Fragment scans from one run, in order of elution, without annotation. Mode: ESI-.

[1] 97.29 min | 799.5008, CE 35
'311.3318','7'
'413.3154','44'
'431.2429','38'
'487.2792','100'
'505.3081','96'
'725.4635','6'
'753.0911','6'

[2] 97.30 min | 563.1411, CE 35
'269.0586','100'
'311.1019','7'
'431.2224','27'

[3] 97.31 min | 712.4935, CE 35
'253.2664','42'
'279.3421','100'
'280.2499','11'
'281.3362','19'
'282.2108','7'
'450.3860','12'
'459.2494','19'
'665.9549','4'
'669.0250','5'
'692.9440','6'

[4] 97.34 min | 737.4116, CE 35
'277.3239','6'
'513.1607','6'
'674.4729','4'
'677.5917','6'
'691.1277','100'
'719.1640','8'

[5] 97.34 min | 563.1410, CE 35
'269.0591','100'
'311.0571','5'
'431.2243','20'

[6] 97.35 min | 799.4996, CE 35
'413.3903','42'
'431.2086','26'
'487.3129','91'
'505.3773','100'
'725.3898','5'
'781.4023','6'

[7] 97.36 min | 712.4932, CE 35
'253.2438','19'
'279.2540','100'
'449.5011','5'
'450.3752','10'
'459.4125','16'
'694.3970','5'
'695.7910','5'

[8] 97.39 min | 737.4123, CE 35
'277.2512','23'
'279.2512','5'
'513.0986','4'
'691.2108','100'
'718.7379','10'

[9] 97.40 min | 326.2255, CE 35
'106.9038','8'
'135.0315','100'
'174.0159','23'
'175.1065','8'
'182.8980','57'
'184.0636','21'
'185.0386','14'
'189.1232','12'
'198.2116','5'
'242.1232','26'
'257.2498','32'
'258.2723','9'
'282.2650','8'
'308.3542','6'

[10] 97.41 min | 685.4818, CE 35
'251.2616','5'
'255.2057','29'
'279.2232','100'
'280.2852','48'
'423.3519','19'

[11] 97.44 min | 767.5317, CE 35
'230.8708','5'
'248.9326','10'
'255.2687','82'
'277.3295','7'
'279.2799','97'
'487.3159','22'
'505.3391','96'
'511.2047','19'
'529.3544','100'
'589.6712','5'
'683.5903','23'
'707.5203','18'
'749.5273','41'
'750.3478','10'

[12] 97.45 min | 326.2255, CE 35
'135.0727','100'
'170.1425','8'
'174.1481','25'
'175.0259','14'
'182.9588','63'
'184.0048','29'
'185.0528','10'
'189.0354','14'
'197.1001','7'
'198.1619','6'
'239.1786','9'
'242.0680','46'
'257.2770','29'
'307.1694','11'

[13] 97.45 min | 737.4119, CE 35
'277.3232','12'
'278.2631','4'
'279.2972','7'
'691.2653','100'

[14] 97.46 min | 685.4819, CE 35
'251.2580','8'
'255.2152','32'
'256.1533','6'
'279.2678','100'
'423.2501','15'
'424.3662','5'
'667.8267','6'

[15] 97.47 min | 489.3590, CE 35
'427.4365','100'
'445.3849','15'
'471.5388','5'

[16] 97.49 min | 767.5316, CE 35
'248.8783','19'
'255.2776','80'
'279.3142','61'
'436.1172','11'
'487.2089','27'
'505.3450','100'
'511.4874','18'
'529.3861','71'
'702.9396','10'
'707.3903','13'
'721.7419','10'
'731.3342','13'
'749.3389','40'
'749.9926','13'

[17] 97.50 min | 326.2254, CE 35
'134.9508','100'
'174.0282','17'
'175.1160','16'
'182.9436','52'
'183.9196','27'
'185.0027','8'
'189.1694','20'
'197.2431','6'
'239.2204','6'
'242.2395','22'
'257.1002','21'
'282.0803','7'
'307.2769','14'
'308.2897','5'

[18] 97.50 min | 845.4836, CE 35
'535.5690','5'
'553.5615','16'
'681.4012','6'
'699.4632','100'
'781.0430','14'

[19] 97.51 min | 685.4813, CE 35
'255.2479','46'
'256.2745','9'
'279.2841','100'
'280.3151','26'
'423.2644','10'
'424.3210','5'
'668.4937','9'

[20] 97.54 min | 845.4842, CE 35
'553.5480','14'
'681.5471','7'
'699.4838','100'
'781.0300','10'

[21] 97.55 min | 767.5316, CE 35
'249.1752','18'
'255.2994','80'
'279.1954','78'
'495.5755','9'
'505.3524','89'
'511.3072','18'
'529.3395','100'
'583.6675','7'
'683.2952','14'
'709.1691','8'
'709.7991','7'
'721.0633','14'
'731.3821','14'
'749.3184','23'

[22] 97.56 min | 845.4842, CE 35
'553.5112','8'
'554.5199','10'
'682.5411','7'
'699.4373','29'
'700.4979','100'

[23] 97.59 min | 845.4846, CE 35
'535.5322','5'
'553.5200','19'
'681.5146','7'
'699.4499','100'
'780.9826','5'

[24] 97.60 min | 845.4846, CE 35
'553.4379','9'
'554.4996','14'
'682.5283','6'
'699.4793','31'
'700.4796','100'

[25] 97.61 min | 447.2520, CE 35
'279.2614','100'

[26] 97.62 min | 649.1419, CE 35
'591.5484','4'
'594.4993','4'
'604.5241','9'
'605.2952','100'
'630.9112','9'
'631.7096','10'

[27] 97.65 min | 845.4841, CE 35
'553.4664','10'
'554.5374','12'
'682.4980','5'
'699.4493','41'
'700.5311','100'

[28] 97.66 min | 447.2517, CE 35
'279.2519','100'

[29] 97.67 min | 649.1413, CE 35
'603.4423','8'
'605.1643','100'
'630.4249','10'
'631.6180','15'

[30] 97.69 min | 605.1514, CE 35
'269.0432','100'
'311.0528','4'
'443.2483','5'
'473.1696','31'
'545.2834','28'
'563.2646','55'

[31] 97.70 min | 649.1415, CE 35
'213.1187','6'
'412.2808','5'
'503.5348','4'
'589.4457','4'
'594.3712','7'
'605.2078','100'
'613.5684','4'
'631.6476','27'

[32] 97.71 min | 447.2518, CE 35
'279.2396','100'

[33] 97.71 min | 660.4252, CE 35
'201.2177','100'
'279.2650','96'
'380.2905','6'
'398.2781','6'
'428.6868','5'
'476.2277','42'
'645.0154','4'

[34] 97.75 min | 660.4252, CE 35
'201.0687','74'
'279.2722','100'
'458.3464','6'
'476.3982','39'
'618.9005','4'
'631.9727','4'
'642.1265','6'

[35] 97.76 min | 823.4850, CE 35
'459.3936','17'
'471.3646','20'
'563.3773','17'
'579.5652','23'
'605.8400','17'
'613.3489','26'
'661.4609','19'
'663.1492','17'
'720.8751','33'
'778.9668','63'
'786.6978','39'
'787.5058','100'
'804.7233','31'
'805.6429','34'

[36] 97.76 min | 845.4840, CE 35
'537.4382','4'
'553.4394','5'
'554.4575','11'
'555.5641','10'
'683.5906','5'
'699.4200','13'
'700.4578','48'
'701.4651','100'

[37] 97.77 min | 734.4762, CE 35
'277.3171','100'
'474.2440','19'
'481.1447','6'
'689.5698','6'
'715.5180','7'

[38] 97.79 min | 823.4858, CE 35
'449.3046','16'
'477.5378','18'
'555.3242','20'
'659.3840','18'
'713.0367','15'
'721.3513','15'
'732.2471','16'
'749.2252','20'
'777.2813','42'
'783.3563','29'
'786.2472','49'
'787.1230','31'
'787.7883','33'
'805.4095','100'

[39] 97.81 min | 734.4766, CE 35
'277.2891','100'
'474.2938','25'
'688.0220','4'
'689.2657','6'
'690.4482','7'

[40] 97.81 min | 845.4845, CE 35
'536.7411','7'
'553.8337','7'
'554.5931','6'
'555.4578','8'
'683.3641','4'
'699.5778','6'
'700.5002','37'
'701.4628','100'

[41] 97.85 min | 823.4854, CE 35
'279.2325','11'
'568.3201','6'
'699.2518','5'
'718.4037','9'
'733.0682','9'
'751.3181','7'
'776.9727','8'
'777.7324','24'
'778.6930','14'
'786.6098','54'
'787.6491','100'
'803.2446','9'
'805.3909','24'
'806.2308','10'

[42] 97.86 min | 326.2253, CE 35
'134.9926','100'
'174.0678','26'
'175.1491','12'
'182.9880','61'
'184.0880','23'
'185.0957','7'
'189.1240','18'
'239.1599','7'
'242.2852','26'
'257.1449','18'
'281.2366','6'
'282.0571','5'
'283.1150','5'
'307.3272','6'

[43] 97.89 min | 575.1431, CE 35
'457.2003','6'
'501.2385','21'
'519.1849','5'
'530.4036','9'
'531.0758','100'

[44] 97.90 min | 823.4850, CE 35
'466.5529','7'
'494.2297','18'
'704.7026','15'
'728.7003','10'
'760.8185','9'
'770.8953','8'
'778.4318','25'
'786.6046','100'
'787.8613','44'
'788.5497','98'
'801.1918','7'
'804.8612','18'
'806.4737','15'
'815.1703','14'

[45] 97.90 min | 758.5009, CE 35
'711.9146','8'
'712.6006','100'
'714.5203','9'

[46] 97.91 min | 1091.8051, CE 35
'478.3026','8'
'714.4102','15'
'715.6003','14'
'759.8531','8'
'761.2030','21'
'859.9978','21'
'880.4857','10'
'972.3719','12'
'1044.9523','34'
'1045.6025','100'
'1046.9269','8'
'1071.7976','46'
'1073.3293','27'
'1081.9670','14'

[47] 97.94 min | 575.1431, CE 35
'501.2252','14'
'519.0765','8'
'530.9910','100'

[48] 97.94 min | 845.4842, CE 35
'535.4812','5'
'553.4728','17'
'681.6030','5'
'699.4807','100'
'780.9411','14'

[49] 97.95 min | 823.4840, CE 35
'494.1993','31'
'711.6973','6'
'728.4289','11'
'763.7211','5'
'764.6066','7'
'771.5148','5'
'778.5234','22'
'786.5035','100'
'787.5108','26'
'788.5918','93'
'789.5217','5'
'804.8741','18'
'805.8892','12'
'806.7615','7'

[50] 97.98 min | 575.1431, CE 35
'457.2656','5'
'501.1486','21'
'519.0930','6'
'530.4586','17'
'531.1385','100'

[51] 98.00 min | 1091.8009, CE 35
'712.8013','8'
'713.8613','6'
'740.0028','10'
'747.5570','7'
'759.8230','8'
'760.5135','8'
'761.3657','11'
'860.0033','8'
'1007.3005','8'
'1045.1779','100'
'1046.0051','21'
'1046.7671','10'
'1069.3442','10'
'1071.8711','14'

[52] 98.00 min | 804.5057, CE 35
'476.1660','9'
'737.8380','4'
'759.9598','56'
'760.5875','100'
'777.9172','6'
'787.7672','6'
'788.5846','11'
'789.4055','4'

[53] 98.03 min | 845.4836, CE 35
'553.4662','16'
'681.4809','6'
'699.5505','100'
'780.9493','14'

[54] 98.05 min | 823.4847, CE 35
'404.7483','10'
'494.2809','21'
'533.4898','7'
'728.6931','6'
'760.5965','9'
'764.6059','6'
'778.5187','25'
'780.4793','17'
'786.4195','73'
'788.1204','77'
'788.7435','100'
'804.9208','11'
'806.4719','39'
'814.8978','8'

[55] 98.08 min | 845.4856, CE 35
'553.4858','15'
'681.6298','5'
'699.4559','100'
'780.8879','19'

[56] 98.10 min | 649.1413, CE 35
'441.9271','5'
'581.3194','8'
'591.3168','6'
'594.5707','5'
'603.2905','12'
'605.1433','100'
'605.7599','7'
'610.4315','4'
'616.5891','5'
'630.6400','10'
'631.5291','33'

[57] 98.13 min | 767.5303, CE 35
'249.0265','20'
'413.3486','13'
'487.2997','43'
'505.4303','100'
'511.2360','18'
'529.4543','64'
'707.6054','20'
'721.5372','14'
'722.9941','15'
'731.1548','13'
'748.9567','31'
'749.6550','29'
'753.6213','11'
'759.4683','20'

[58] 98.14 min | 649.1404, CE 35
'576.4537','4'
'587.9917','8'
'589.0978','5'
'590.4520','4'
'605.1218','100'
'605.9374','8'
'613.4670','4'
'629.5099','6'
'630.6697','15'
'631.5228','26'

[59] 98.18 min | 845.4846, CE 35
'553.5043','11'
'554.5910','11'
'682.5709','8'
'699.4828','26'
'700.5347','100'

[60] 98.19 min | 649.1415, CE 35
'339.7883','5'
'587.6283','14'
'593.5082','4'
'602.8404','11'
'603.5179','8'
'605.2457','100'
'613.5295','6'
'630.3207','22'
'631.4455','26'
'633.6395','5'

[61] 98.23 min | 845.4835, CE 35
'535.5948','6'
'536.5839','4'
'553.6495','8'
'554.5753','9'
'682.5294','4'
'699.5657','41'
'700.4717','100'
'800.4180','5'

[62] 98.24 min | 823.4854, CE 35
'504.9937','5'
'524.9460','4'
'675.6694','6'
'766.2906','4'
'772.4246','7'
'776.9063','10'
'779.1682','6'
'786.4869','37'
'787.5515','100'
'788.4423','10'
'805.3975','5'

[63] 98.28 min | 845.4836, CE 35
'553.4617','8'
'554.5631','13'
'682.4672','7'
'699.5803','38'
'700.4872','100'

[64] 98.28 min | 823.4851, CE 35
'279.2366','87'
'415.2761','40'
'493.4985','24'
'650.5252','28'
'698.9897','22'
'727.7614','55'
'761.7053','49'
'777.1227','77'
'778.5638','23'
'779.5325','26'
'786.5322','32'
'787.6935','100'
'805.1202','44'
'806.1268','64'

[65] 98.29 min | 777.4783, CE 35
'252.9112','40'
'291.2374','100'
'527.1900','35'
'684.4857','23'
'685.5785','42'
'702.4389','47'
'703.5264','39'
'709.4834','39'
'713.1655','24'
'732.7379','52'
'733.7492','36'
'758.8932','42'
'759.8184','67'
'760.4816','32'

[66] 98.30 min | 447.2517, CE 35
'279.3135','100'

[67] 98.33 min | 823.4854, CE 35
'279.2849','79'
'381.7036','34'
'451.5148','100'
'459.4380','28'
'605.9313','38'
'745.5345','44'
'758.2404','33'
'762.9857','56'
'765.5922','65'
'777.2483','83'
'779.0939','74'
'786.5496','92'
'788.5338','54'
'805.5058','41'

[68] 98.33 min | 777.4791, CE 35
'249.2518','38'
'253.1060','52'
'291.2704','100'
'309.2813','23'
'527.1130','44'
'685.6432','17'
'689.6838','17'
'693.1578','23'
'703.4753','23'
'709.3616','42'
'713.1101','48'
'731.8431','24'
'733.5280','39'
'759.5503','95'

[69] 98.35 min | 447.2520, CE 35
'279.2390','100'

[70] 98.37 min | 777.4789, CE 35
'249.2737','33'
'291.3095','100'
'485.2775','26'
'523.0168','21'
'527.3131','62'
'545.2343','21'
'703.5480','17'
'709.3231','65'
'712.9945','51'
'715.1299','18'
'733.3506','42'
'741.4948','23'
'758.2474','20'
'759.4284','83'

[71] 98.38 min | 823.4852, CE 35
'479.2755','6'
'493.1468','6'
'494.3116','17'
'693.2393','6'
'731.6786','6'
'732.2970','5'
'750.6999','6'
'778.0944','7'
'778.7168','9'
'786.5218','43'
'788.4528','100'
'789.0574','6'
'805.0136','13'
'806.6755','7'

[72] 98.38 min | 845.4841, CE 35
'536.3435','9'
'553.6827','5'
'554.5291','9'
'555.5181','14'
'699.4155','6'
'700.4040','34'
'701.5291','100'

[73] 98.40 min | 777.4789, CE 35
'448.2786','45'
'539.4670','33'
'674.7248','41'
'704.1550','59'
'710.2048','45'
'720.6184','50'
'732.0568','68'
'732.8474','64'
'733.6664','36'
'734.5561','100'
'742.0085','48'
'759.4972','51'
'760.1440','67'
'760.7632','48'

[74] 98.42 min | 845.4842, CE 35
'535.5168','5'
'553.5840','18'
'681.4871','7'
'699.4374','100'
'780.9960','4'

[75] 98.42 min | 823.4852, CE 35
'479.2999','7'
'494.2396','29'
'658.5224','6'
'706.2820','4'
'728.5829','12'
'733.9274','4'
'749.4777','9'
'778.3163','32'
'786.5475','80'
'787.9904','60'
'788.6915','100'
'800.8387','5'
'805.2235','8'
'806.7426','22'

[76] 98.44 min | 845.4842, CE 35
'517.2966','5'
'553.6330','4'
'555.2612','14'
'683.3832','6'
'699.5543','11'
'700.5089','44'
'701.5519','100'
'801.4163','19'
'802.0366','8'
'829.3660','7'

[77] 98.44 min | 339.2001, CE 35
'182.9645','100'
'184.0237','56'
'197.0872','5'
'239.1049','4'
'275.2667','10'
'295.2462','19'
'321.2018','21'

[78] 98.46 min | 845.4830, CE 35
'535.5740','5'
'553.5532','17'
'681.5037','7'
'699.4298','100'
'780.9692','6'

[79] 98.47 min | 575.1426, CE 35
'457.2698','5'
'501.2259','20'
'519.1692','8'
'530.5251','12'
'531.1445','100'

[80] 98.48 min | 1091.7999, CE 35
'509.9377','8'
'571.9653','12'
'574.9816','10'
'715.6476','19'
'757.6155','9'
'760.2353','20'
'761.3934','28'
'820.1780','10'
'860.0410','21'
'1007.5480','10'
'1045.5974','100'
'1047.1998','9'
'1071.9211','69'
'1073.2900','24'

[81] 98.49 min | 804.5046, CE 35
'746.8401','7'
'760.3298','100'
'787.3182','7'
'788.5033','15'

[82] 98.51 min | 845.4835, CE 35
'553.4404','18'
'681.5107','6'
'699.4635','100'
'780.9539','7'

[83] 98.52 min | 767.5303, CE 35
'249.1810','13'
'279.3432','89'
'318.1827','16'
'487.3411','54'
'505.3840','100'
'511.3600','18'
'514.1324','25'
'515.1570','13'
'529.3841','39'
'546.9056','12'
'683.0728','21'
'728.0391','13'
'748.8661','23'
'749.5964','33'

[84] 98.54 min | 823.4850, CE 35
'279.0998','14'
'349.3837','5'
'493.4849','8'
'494.3219','15'
'515.4694','6'
'534.2595','8'
'700.1426','6'
'778.3370','19'
'786.5383','75'
'788.5409','100'
'789.2756','6'
'804.8367','27'
'805.6755','12'
'806.7396','9'

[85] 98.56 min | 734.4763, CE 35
'277.2262','100'
'278.3362','39'
'474.4176','15'
'475.2603','6'
'481.1255','5'
'717.3887','9'

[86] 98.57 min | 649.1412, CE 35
'503.1981','9'
'575.3431','6'
'581.2749','11'
'586.6279','9'
'587.4261','8'
'589.7424','5'
'591.4510','6'
'592.6722','11'
'602.5394','9'
'603.6913','14'
'605.1687','100'
'613.2551','7'
'630.4921','15'
'631.5140','28'

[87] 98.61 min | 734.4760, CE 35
'277.1997','100'
'278.2415','35'
'474.3614','11'
'475.4084','6'
'717.5140','5'

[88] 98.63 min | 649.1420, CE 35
'587.7311','8'
'589.3879','9'
'591.6304','9'
'603.6434','17'
'605.2490','100'
'620.8000','6'
'630.4750','14'
'631.5966','28'

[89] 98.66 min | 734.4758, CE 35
'277.2311','100'
'474.3304','17'
'475.4078','4'

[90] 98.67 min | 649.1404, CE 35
'443.6811','4'
'508.3088','5'
'587.4219','8'
'589.4630','5'
'594.4581','7'
'603.4877','21'
'605.2664','100'
'630.4647','20'
'631.4260','17'

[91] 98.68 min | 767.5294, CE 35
'255.3062','66'
'279.0845','52'
'339.2477','11'
'487.5693','33'
'504.6693','10'
'505.3857','100'
'511.5031','12'
'515.2881','15'
'529.3390','69'
'533.4581','17'
'545.2562','11'
'723.3938','22'
'748.7806','17'
'749.4911','24'

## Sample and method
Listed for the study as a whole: Petroselinum crispum, blank sample
Acquired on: LTQ-FT (Thermo Fisher Scientific)
Sample: cultivar: Paramount; tissue: shoot; treatment: greenhouse grown, 34S labeled
Study: LC-MS analysis of parsley
Repository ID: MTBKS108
